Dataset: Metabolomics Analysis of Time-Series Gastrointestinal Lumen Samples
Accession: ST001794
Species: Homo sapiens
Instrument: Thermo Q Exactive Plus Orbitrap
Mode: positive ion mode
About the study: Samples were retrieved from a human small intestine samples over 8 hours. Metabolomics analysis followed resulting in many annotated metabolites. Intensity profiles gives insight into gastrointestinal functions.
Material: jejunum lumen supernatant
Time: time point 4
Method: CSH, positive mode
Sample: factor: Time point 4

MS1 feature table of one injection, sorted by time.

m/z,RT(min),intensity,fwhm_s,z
243.2115,4.92,1.7e5,2,-
554.5168,4.92,1.5e5,4,-
161.1331,4.92,1.3e5,3,-
135.1173,4.92,1.2e5,3,-
509.4041,4.92,1.1e5,2,1
196.2194,4.92,1.1e5,7,-
214.1060,4.93,4.6e5,15,-
551.5049,4.93,3.1e5,4,-
150.0272,4.93,2.2e5,6,-
125.9867,4.93,1.9e5,2,-
214.1130,4.93,1.7e5,11,-
366.3744,4.93,1.5e5,6,-
315.2112,4.93,1.2e5,16,-
257.2271,4.93,1.2e5,2,-
672.5546,4.93,1.1e5,3,-
655.5284,4.94,3.0e5,4,1
237.0770,4.94,1.2e5,3,-
677.5101,4.94,3.7e5,3,1
140.0687,4.94,3.0e5,6,-
705.5555,4.94,2.5e5,4,-
745.5016,4.94,1.9e5,3,-
281.2680,4.94,1.4e5,6,-
950.7315,4.94,1.2e5,3,-
214.1499,4.95,5.6e5,4,-
885.5497,4.95,3.9e5,4,1
718.5402,4.95,3.6e5,5,1
760.5969,4.95,1.7e5,3,-
951.7359,4.95,1.4e5,1,-
552.5056,4.95,1.4e5,5,-
696.5586,4.96,6.8e5,3,1
236.1684,4.96,4.1e5,7,-
625.5536,4.96,2.8e5,3,1
416.3175,4.96,2.8e5,2,-
241.1744,4.96,2.1e5,27,-
278.8943,4.96,2.0e5,10,-
603.5371,4.97,6.9e5,4,1
214.0334,4.97,6.3e5,6,-
880.5950,4.97,5.9e5,3,1
863.5676,4.97,3.1e5,3,1
304.1781,4.97,1.7e5,5,-
